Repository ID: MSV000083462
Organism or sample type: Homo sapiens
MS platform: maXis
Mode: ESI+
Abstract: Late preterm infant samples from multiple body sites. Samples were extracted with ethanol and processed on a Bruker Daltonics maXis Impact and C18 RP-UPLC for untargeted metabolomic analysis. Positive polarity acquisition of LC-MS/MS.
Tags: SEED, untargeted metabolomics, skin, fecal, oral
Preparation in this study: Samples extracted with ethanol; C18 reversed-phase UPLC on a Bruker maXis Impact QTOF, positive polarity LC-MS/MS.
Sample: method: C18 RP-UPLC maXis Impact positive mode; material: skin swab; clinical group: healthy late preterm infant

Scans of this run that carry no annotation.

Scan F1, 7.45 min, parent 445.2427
443.3441 (100.00)  445.2432 (14.81)  389.1780 (7.18)  315.1033 (4.37)  179.0726 (3.81)
259.0401 (3.06)  333.1153 (2.39)

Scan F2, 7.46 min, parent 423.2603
180.9936 (100.00)  152.9982 (50.68)  162.9826 (34.57)  199.0044 (15.84)  134.9872 (12.00)
181.9967 (4.52)  237.0571 (4.52)

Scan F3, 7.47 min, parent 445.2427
443.3442 (100.00)  445.2428 (11.16)  389.1787 (5.42)  315.1042 (3.66)  179.0717 (3.34)
259.0395 (2.66)  333.1147 (2.20)

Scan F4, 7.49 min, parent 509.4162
133.0883 (100.00)  89.0629 (71.73)  71.0889 (17.61)  177.1157 (17.07)  441.1654 (16.86)
296.2017 (16.65)  507.3387 (14.17)  85.1038 (14.04)  367.0882 (9.91)  296.7010 (9.50)

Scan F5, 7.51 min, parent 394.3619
133.0890 (100.00)  195.1276 (87.26)  89.0643 (69.97)  105.0362 (44.53)  391.7632 (36.40)
251.0452 (31.45)  85.1008 (30.40)  377.3360 (29.69)  107.0901 (27.56)

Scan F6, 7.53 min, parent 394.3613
195.1277 (100.00)  133.0893 (98.10)  89.0626 (55.22)  85.1041 (29.03)  151.1036 (25.88)
251.0391 (25.56)  107.0696 (24.29)

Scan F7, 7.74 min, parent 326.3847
326.3853 (100.00)  186.2260 (22.97)  187.2284 (2.89)  184.2112 (1.78)

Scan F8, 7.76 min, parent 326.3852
326.3849 (100.00)  186.2262 (19.70)  184.2101 (2.11)  187.2298 (2.07)

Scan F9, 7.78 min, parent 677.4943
677.4939 (100.00)  365.1433 (69.34)  337.1114 (37.50)  366.1472 (13.89)  338.1143 (6.71)

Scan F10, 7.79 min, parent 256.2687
256.2686 (100.00)  102.0942 (14.50)  88.0780 (5.31)  200.2048 (4.34)

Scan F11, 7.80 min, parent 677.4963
677.4948 (100.00)  365.1435 (92.48)  337.1116 (41.43)  366.1472 (16.97)  338.1133 (6.56)
365.0692 (1.91)  243.1059 (1.89)

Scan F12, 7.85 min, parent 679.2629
365.1429 (100.00)  677.4930 (75.83)  337.1114 (54.15)  366.1457 (23.77)  338.1124 (12.56)
367.1503 (3.10)  339.1065 (2.20)

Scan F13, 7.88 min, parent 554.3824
554.3816 (100.00)  551.3658 (6.60)  232.1409 (5.00)  337.1121 (4.78)

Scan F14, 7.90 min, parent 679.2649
365.1426 (100.00)  677.4929 (66.16)  337.1106 (54.83)  366.1470 (28.12)  338.1157 (9.76)
367.1468 (3.05)  677.5764 (2.04)

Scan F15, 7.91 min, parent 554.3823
554.3822 (100.00)  551.3992 (4.75)

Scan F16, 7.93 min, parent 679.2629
365.1433 (100.00)  337.1102 (43.36)  677.4963 (32.76)  366.1473 (21.57)  338.1128 (8.16)

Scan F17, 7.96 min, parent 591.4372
411.3706 (100.00)  589.4407 (65.67)  412.3742 (34.06)  413.3762 (4.09)  429.3806 (3.49)
589.2994 (2.71)

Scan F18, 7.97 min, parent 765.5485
765.5471 (100.00)  449.3090 (36.23)  450.3143 (10.36)  337.1060 (7.29)  451.2782 (6.74)

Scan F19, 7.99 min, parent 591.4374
411.3702 (100.00)  589.4377 (75.29)  412.3739 (32.08)  591.4461 (5.12)  413.3752 (4.78)
429.3797 (4.34)  430.3857 (2.31)  337.1075 (2.29)  175.1132 (2.13)  163.1155 (2.05)

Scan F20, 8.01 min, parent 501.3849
501.3844 (100.00)  499.3830 (6.76)  433.2056 (2.06)  315.1856 (1.78)  455.3693 (1.69)
261.1120 (1.63)

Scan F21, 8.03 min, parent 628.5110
133.0852 (100.00)  625.0543 (78.66)  177.1153 (65.09)  337.1074 (60.40)  89.0626 (59.91)
625.3969 (58.84)  285.2824 (42.19)

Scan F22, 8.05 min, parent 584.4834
133.0874 (100.00)  89.0631 (65.21)  558.0240 (37.36)  177.1157 (33.70)  337.1110 (30.41)

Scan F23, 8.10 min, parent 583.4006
583.4017 (100.00)  483.3756 (6.23)  133.0844 (3.44)  581.4003 (3.23)

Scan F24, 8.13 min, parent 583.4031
583.4006 (100.00)  558.0245 (4.93)  133.0883 (4.57)  581.2874 (4.40)  580.3676 (3.76)
117.0965 (3.27)

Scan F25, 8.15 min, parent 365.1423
365.1408 (100.00)  105.0360 (10.06)

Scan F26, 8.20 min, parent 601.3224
601.3222 (100.00)  315.1020 (35.96)  527.2478 (17.36)  545.2569 (15.86)  259.0395 (14.60)
179.0717 (12.59)  499.2519 (10.31)  471.1817 (7.93)  316.1064 (4.42)  501.2664 (4.39)

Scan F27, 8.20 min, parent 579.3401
262.9992 (100.00)  180.9925 (41.21)  235.0043 (38.82)  244.9891 (18.07)  319.0620 (17.87)
219.0071 (12.96)  264.0027 (10.25)  237.0563 (9.73)  216.9920 (7.17)  153.0006 (6.99)

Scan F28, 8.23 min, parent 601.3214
601.3214 (100.00)  315.1021 (41.58)  545.2585 (17.90)  259.0380 (15.45)  527.2476 (14.51)
179.0706 (11.54)  499.2516 (11.11)  471.1836 (9.68)  316.1050 (5.73)  546.2617 (4.88)

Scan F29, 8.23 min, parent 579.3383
262.9993 (100.00)  180.9926 (52.78)  235.0039 (33.89)  244.9886 (21.58)  319.0644 (13.64)
264.0012 (8.95)  216.9937 (8.03)  199.0031 (7.18)  237.0556 (7.14)  449.2047 (6.44)

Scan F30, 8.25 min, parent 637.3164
581.2523 (100.00)  637.3154 (36.84)  582.2562 (34.06)  393.0938 (33.08)  525.1898 (30.13)
337.0292 (25.98)  583.2576 (8.04)  526.1962 (6.45)  147.1206 (5.87)  394.0955 (5.87)
